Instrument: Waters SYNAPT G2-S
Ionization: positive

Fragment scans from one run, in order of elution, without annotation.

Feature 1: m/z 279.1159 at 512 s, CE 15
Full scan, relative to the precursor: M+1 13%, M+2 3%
(57.894, 26)|(77.966, 35)|
(98.997, 40)|(127.077, 33)|
(128.084, 28)|(151.147, 40)|
(153.092, 44)|(157.904, 63)|
(170.055, 26)|(171.063, 61)|
(173.074, 77)|(173.079, 22)|
(173.206, 152)|(183.059, 26)|
(189.787, 53)|(192.929, 86)|
(199.106, 49)|(201.069, 999)|
(202.070, 82)|(202.077, 39)|
(206.050, 25)|(215.905, 384)|
(216.929, 26)|(262.100, 124)|
(264.143, 98)|(265.711, 63)|
(279.118, 351)

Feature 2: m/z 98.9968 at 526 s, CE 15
(51.068, 568)|(52.904, 193)|
(55.974, 77)|(55.990, 342)|
(59.077, 127)|(61.910, 83)|
(64.006, 159)|(64.095, 723)|
(64.925, 188)|(71.044, 81)|
(74.046, 110)|(74.967, 132)|
(75.042, 160)|(78.091, 88)|
(81.953, 464)|(83.968, 243)|
(86.987, 77)|(89.122, 77)|
(90.947, 999)|(93.106, 83)|
(93.955, 171)|(95.067, 254)

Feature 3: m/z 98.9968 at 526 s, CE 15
(56.295, 333)|(70.935, 999)|
(83.179, 205)|(84.761, 307)|
(94.295, 371)

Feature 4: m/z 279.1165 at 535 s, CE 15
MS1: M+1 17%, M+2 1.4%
(75.049, 243)|(77.950, 163)|
(79.895, 170)|(92.973, 230)|
(96.035, 299)|(101.058, 186)|
(101.127, 152)|(104.049, 277)|
(108.849, 275)|(114.967, 161)|
(117.878, 304)|(121.915, 205)|
(132.008, 156)|(133.043, 447)|
(142.046, 253)|(143.160, 195)|
(151.934, 183)|(162.959, 159)|
(165.839, 172)|(176.803, 190)|
(186.087, 190)|(189.167, 176)|
(199.948, 262)|(201.072, 999)|
(223.255, 277)|(223.739, 161)|
(252.884, 176)|(279.115, 597)

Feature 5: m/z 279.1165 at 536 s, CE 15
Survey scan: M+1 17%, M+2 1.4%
(85.871, 82)|(90.093, 71)|
(124.959, 154)|(128.085, 29)|
(133.041, 57)|(144.104, 111)|
(163.165, 35)|(171.934, 37)|
(173.075, 155)|(183.061, 65)|
(191.201, 97)|(199.106, 32)|
(201.071, 999)|(202.071, 46)|
(205.901, 34)|(211.127, 40)|
(214.910, 103)|(220.780, 159)|
(233.145, 48)|(240.131, 114)|
(240.284, 42)|(247.088, 89)|
(247.805, 266)|(250.968, 45)|
(253.104, 46)|(257.859, 59)|
(276.984, 86)|(279.114, 360)

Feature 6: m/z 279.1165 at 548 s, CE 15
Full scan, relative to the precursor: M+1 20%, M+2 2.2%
(95.037, 45)|(128.085, 131)|
(130.097, 61)|(140.080, 30)|
(153.093, 43)|(158.925, 47)|
(171.057, 35)|(173.072, 89)|
(174.077, 96)|(201.072, 999)|
(202.074, 161)|(211.832, 43)|
(219.082, 47)|(262.239, 35)|
(264.153, 31)|(264.219, 43)|
(279.117, 724)

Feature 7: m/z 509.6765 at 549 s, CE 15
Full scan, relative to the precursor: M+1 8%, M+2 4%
(52.050, 484)|(52.984, 398)|
(125.960, 448)|(136.085, 999)|
(148.876, 455)|(154.032, 462)|
(187.982, 419)|(198.889, 398)|
(200.916, 416)|(259.056, 448)|
(261.018, 595)|(261.148, 479)|
(273.283, 559)|(283.917, 466)|
(294.943, 459)|(340.313, 795)|
(348.280, 405)|(366.349, 985)|
(370.909, 455)|(377.213, 444)|
(393.343, 477)|(416.171, 398)|
(419.081, 390)|(419.290, 928)|
(433.222, 817)|(491.469, 380)|
(494.487, 498)|(504.003, 759)

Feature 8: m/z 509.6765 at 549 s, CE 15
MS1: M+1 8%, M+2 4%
(72.064, 87)|(110.129, 95)|
(136.085, 116)|(141.149, 83)|
(142.112, 139)|(155.131, 126)|
(159.968, 83)|(179.167, 153)|
(184.117, 114)|(189.176, 999)|
(261.149, 442)|(261.158, 143)|
(279.313, 102)|(291.231, 99)|
(294.833, 102)|(298.935, 277)|
(303.323, 134)|(357.167, 102)|
(406.186, 216)|(409.268, 374)|
(410.041, 92)|(428.055, 310)|
(432.083, 153)|(440.234, 87)|
(446.962, 114)|(468.231, 105)|
(502.739, 90)|(508.013, 114)

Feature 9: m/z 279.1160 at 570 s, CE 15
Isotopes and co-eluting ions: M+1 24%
(77.059, 47)|(119.077, 136)|
(132.989, 52)|(133.044, 162)|
(145.044, 107)|(147.058, 48)|
(155.889, 57)|(170.057, 78)|
(171.053, 47)|(173.074, 166)|
(180.128, 248)|(183.059, 107)|
(183.793, 36)|(189.167, 62)|
(196.075, 43)|(199.059, 76)|
(199.865, 129)|(201.070, 999)|
(202.068, 123)|(202.076, 273)|
(202.083, 69)|(241.801, 40)|
(252.095, 148)|(253.073, 252)|
(267.178, 305)|(273.338, 81)|
(275.075, 162)|(279.118, 371)

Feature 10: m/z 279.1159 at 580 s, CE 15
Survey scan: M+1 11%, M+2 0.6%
(59.083, 163)|(61.980, 290)|
(62.989, 269)|(66.958, 184)|
(74.913, 225)|(129.090, 173)|
(129.863, 168)|(145.036, 189)|
(169.850, 284)|(173.215, 282)|
(173.914, 271)|(174.789, 437)|
(191.160, 277)|(200.060, 191)|
(200.904, 217)|(201.070, 778)|
(203.247, 171)|(213.027, 176)|
(215.166, 225)|(219.837, 344)|
(220.764, 271)|(230.024, 150)|
(235.142, 610)|(248.890, 173)|
(255.815, 429)|(263.114, 181)|
(275.167, 171)|(279.116, 999)

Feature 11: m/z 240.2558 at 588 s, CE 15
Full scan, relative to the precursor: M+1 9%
(52.967, 229)|(54.081, 301)|
(56.979, 261)|(69.022, 305)|
(74.906, 283)|(78.083, 291)|
(78.112, 352)|(79.027, 341)|
(84.049, 203)|(90.869, 185)|
(91.899, 211)|(99.880, 272)|
(112.119, 185)|(114.989, 214)|
(127.970, 363)|(145.112, 142)|
(146.972, 309)|(151.917, 214)|
(158.837, 185)|(168.037, 356)|
(179.020, 999)|(187.063, 167)|
(200.050, 265)|(214.999, 207)|
(221.092, 316)|(232.069, 203)|
(238.247, 171)|(240.256, 843)

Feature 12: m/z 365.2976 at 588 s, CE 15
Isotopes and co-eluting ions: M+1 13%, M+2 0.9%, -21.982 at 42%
(75.892, 110)|(127.161, 115)|
(148.143, 193)|(168.178, 309)|
(191.180, 129)|(193.157, 122)|
(196.818, 696)|(199.824, 129)|
(222.242, 97)|(236.964, 129)|
(240.252, 271)|(241.260, 541)|
(259.203, 180)|(262.238, 309)|
(263.141, 97)|(277.929, 361)|
(307.295, 999)|(309.371, 97)|
(322.160, 180)|(323.732, 438)|
(328.248, 90)|(330.981, 122)|
(343.291, 129)|(350.254, 155)|
(361.284, 380)|(365.301, 141)

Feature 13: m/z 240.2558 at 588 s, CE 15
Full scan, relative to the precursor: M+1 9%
(95.105, 284)|(97.038, 156)|
(109.125, 137)|(123.137, 257)|
(126.966, 330)|(157.858, 137)|
(202.174, 174)|(240.256, 999)

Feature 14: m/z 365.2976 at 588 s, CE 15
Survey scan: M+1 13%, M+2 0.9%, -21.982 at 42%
(70.085, 79)|(74.943, 121)|
(110.093, 98)|(126.074, 410)|
(138.079, 103)|(154.147, 65)|
(206.177, 182)|(234.943, 98)|
(240.257, 830)|(241.257, 135)|
(262.237, 70)|(264.247, 84)|
(265.185, 177)|(276.249, 70)|
(307.295, 999)|(308.276, 107)|
(308.295, 75)|(309.271, 154)|
(324.125, 70)|(324.232, 75)|
(326.765, 159)|(349.274, 182)|
(350.766, 214)|(365.300, 896)

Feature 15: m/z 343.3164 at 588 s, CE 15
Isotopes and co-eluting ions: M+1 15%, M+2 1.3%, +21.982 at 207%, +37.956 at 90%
(55.913, 30)|(58.071, 31)|
(65.970, 28)|(70.882, 28)|
(80.951, 41)|(93.085, 60)|
(95.094, 28)|(95.126, 27)|
(101.114, 50)|(106.045, 27)|
(109.123, 46)|(114.888, 37)|
(124.040, 48)|(131.019, 28)|
(188.145, 38)|(209.077, 35)|
(226.241, 162)|(239.878, 26)|
(240.256, 999)|(240.291, 27)|
(241.259, 222)|(248.718, 36)|
(249.114, 45)|(254.129, 30)|
(256.806, 50)|(318.761, 34)|
(323.127, 29)|(328.358, 34)

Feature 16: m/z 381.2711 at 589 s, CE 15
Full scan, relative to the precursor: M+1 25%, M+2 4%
(95.034, 261)|(134.915, 170)|
(136.083, 681)|(165.156, 409)|
(174.922, 295)|(214.846, 307)|
(216.077, 295)|(218.894, 272)|
(222.208, 204)|(223.992, 284)|
(240.254, 999)|(241.251, 318)|
(268.767, 216)|(278.814, 170)|
(305.117, 397)|(315.267, 272)|
(323.265, 545)|(331.284, 318)|
(363.291, 295)|(381.268, 573)|
(381.277, 858)

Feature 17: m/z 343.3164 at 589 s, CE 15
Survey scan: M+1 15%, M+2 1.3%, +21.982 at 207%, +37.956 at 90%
(67.073, 27)|(226.241, 48)|
(240.256, 999)|(241.258, 164)|
(242.265, 24)

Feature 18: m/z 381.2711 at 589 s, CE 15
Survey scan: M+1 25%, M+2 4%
(136.086, 77)|(139.179, 147)|
(142.045, 158)|(142.053, 63)|
(183.197, 77)|(208.135, 74)|
(240.247, 56)|(240.258, 311)|
(241.257, 193)|(280.247, 175)|
(325.260, 112)|(347.937, 179)|
(381.269, 999)

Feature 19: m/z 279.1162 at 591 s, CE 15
(105.026, 283)|(128.086, 89)|
(128.922, 97)|(133.041, 131)|
(137.130, 117)|(149.049, 74)|
(152.936, 129)|(154.102, 72)|
(160.918, 47)|(164.960, 89)|
(168.998, 77)|(171.058, 159)|
(173.074, 342)|(174.080, 97)|
(183.055, 64)|(183.064, 41)|
(191.020, 89)|(197.153, 37)|
(200.997, 69)|(201.072, 999)|
(202.073, 193)|(212.976, 131)|
(227.128, 47)|(235.236, 67)|
(241.136, 55)|(245.989, 540)|
(274.141, 77)|(279.119, 681)

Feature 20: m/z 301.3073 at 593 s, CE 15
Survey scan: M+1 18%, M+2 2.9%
(66.921, 98)|(78.014, 147)|
(98.991, 139)|(100.006, 75)|
(119.034, 251)|(129.953, 77)|
(149.070, 81)|(156.985, 125)|
(169.148, 75)|(169.969, 230)|
(180.132, 139)|(194.246, 125)|
(197.795, 156)|(210.183, 71)|
(211.028, 98)|(229.211, 71)|
(237.743, 75)|(240.064, 291)|
(240.254, 999)|(240.260, 604)|
(241.254, 129)|(241.261, 396)|
(249.160, 118)|(271.845, 208)|
(285.984, 91)|(286.981, 116)|
(296.949, 145)|(298.164, 133)

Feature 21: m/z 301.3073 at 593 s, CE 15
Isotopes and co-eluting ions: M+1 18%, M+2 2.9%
(85.924, 36)|(91.075, 23)|
(95.107, 71)|(97.123, 37)|
(121.874, 44)|(192.967, 166)|
(206.234, 29)|(240.254, 999)|
(241.255, 67)|(241.264, 36)|
(250.102, 45)|(259.278, 28)|
(296.821, 23)

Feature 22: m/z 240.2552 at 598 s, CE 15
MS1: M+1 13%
(67.990, 185)|(72.032, 188)|
(78.007, 151)|(87.003, 95)|
(90.905, 286)|(100.916, 101)|
(112.850, 156)|(118.002, 209)|
(118.128, 103)|(120.092, 183)|
(122.981, 251)|(138.097, 289)|
(157.190, 164)|(158.160, 106)|
(165.097, 135)|(182.845, 101)|
(182.911, 111)|(192.946, 109)|
(194.078, 148)|(196.956, 135)|
(203.914, 161)|(204.052, 315)|
(211.165, 111)|(213.950, 132)|
(224.834, 246)|(225.017, 143)|
(238.231, 249)|(240.255, 999)

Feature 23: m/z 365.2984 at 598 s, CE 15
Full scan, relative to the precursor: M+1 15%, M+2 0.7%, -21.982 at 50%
(58.910, 71)|(126.075, 66)|
(127.079, 117)|(134.083, 117)|
(150.124, 96)|(175.173, 66)|
(224.840, 114)|(229.056, 69)|
(231.078, 111)|(240.255, 600)|
(241.261, 123)|(262.237, 282)|
(274.765, 117)|(280.174, 165)|
(281.310, 99)|(307.295, 999)|
(307.951, 69)|(308.291, 243)|
(310.304, 210)|(321.239, 99)|
(333.884, 285)|(342.696, 111)|
(343.334, 195)|(347.992, 135)|
(352.121, 303)|(354.309, 75)|
(354.365, 135)|(365.299, 627)

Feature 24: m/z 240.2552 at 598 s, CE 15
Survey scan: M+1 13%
(115.075, 45)|(142.069, 51)|
(153.866, 141)|(157.084, 218)|
(196.136, 48)|(240.254, 999)

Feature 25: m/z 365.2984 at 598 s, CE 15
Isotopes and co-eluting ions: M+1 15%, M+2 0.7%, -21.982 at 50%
(70.922, 102)|(95.108, 330)|
(123.140, 147)|(137.103, 85)|
(216.975, 98)|(240.254, 999)|
(240.260, 329)|(240.742, 138)|
(241.253, 126)|(241.260, 159)|
(255.746, 98)|(262.232, 140)|
(262.238, 256)|(263.240, 160)|
(273.012, 67)|(278.989, 71)|
(286.276, 174)|(307.297, 955)|
(308.299, 227)|(315.310, 102)|
(345.422, 62)|(347.046, 98)|
(351.166, 129)

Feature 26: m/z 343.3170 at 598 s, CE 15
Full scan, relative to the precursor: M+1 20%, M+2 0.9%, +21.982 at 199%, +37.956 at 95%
(50.068, 28)|(67.938, 25)|
(69.970, 36)|(70.092, 46)|
(79.021, 87)|(79.901, 27)|
(89.037, 58)|(172.194, 30)|
(177.064, 53)|(182.822, 30)|
(193.918, 54)|(201.875, 49)|
(208.860, 48)|(226.243, 24)|
(226.986, 28)|(232.759, 103)|
(240.255, 999)|(241.261, 180)|
(242.264, 44)|(248.802, 37)|
(288.824, 27)|(307.225, 41)|
(310.358, 37)|(312.911, 26)|
(317.909, 69)|(320.991, 28)|
(331.075, 27)|(332.381, 38)

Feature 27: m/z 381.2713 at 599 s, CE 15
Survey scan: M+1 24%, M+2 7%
(121.062, 172)|(188.975, 214)|
(198.172, 193)|(213.205, 93)|
(218.084, 552)|(225.081, 214)|
(240.259, 438)|(249.826, 83)|
(251.732, 281)|(257.876, 161)|
(260.223, 89)|(273.029, 94)|
(273.885, 146)|(278.145, 115)|
(324.275, 78)|(335.138, 125)|
(349.709, 151)|(364.284, 172)|
(381.270, 999)

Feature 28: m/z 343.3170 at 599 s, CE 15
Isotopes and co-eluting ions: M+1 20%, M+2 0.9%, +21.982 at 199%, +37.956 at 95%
(95.106, 29)|(131.038, 26)|
(197.944, 23)|(198.140, 40)|
(226.236, 53)|(226.242, 54)|
(240.256, 999)|(241.260, 201)|
(318.972, 45)

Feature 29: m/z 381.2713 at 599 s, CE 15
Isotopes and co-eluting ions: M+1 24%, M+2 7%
(143.054, 105)|(196.156, 233)|
(201.149, 112)|(222.932, 177)|
(236.876, 81)|(240.254, 101)|
(241.260, 96)|(246.939, 167)|
(261.150, 249)|(264.757, 999)|
(269.917, 157)|(300.829, 122)|
(323.269, 152)|(324.271, 172)|
(325.150, 117)|(372.410, 157)|
(379.398, 76)|(381.276, 321)

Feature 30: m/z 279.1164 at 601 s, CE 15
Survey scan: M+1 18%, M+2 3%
(53.037, 166)|(65.883, 88)|
(78.919, 77)|(80.949, 116)|
(89.004, 226)|(101.098, 146)|
(105.054, 480)|(105.853, 146)|
(107.041, 232)|(120.939, 166)|
(135.058, 84)|(135.120, 176)|
(144.092, 120)|(155.111, 114)|
(173.074, 84)|(184.066, 172)|
(187.848, 132)|(190.040, 96)|
(191.894, 78)|(191.967, 114)|
(201.070, 999)|(202.070, 142)|
(238.293, 86)|(240.817, 184)|
(243.983, 114)|(253.149, 174)|
(274.895, 124)|(279.119, 856)
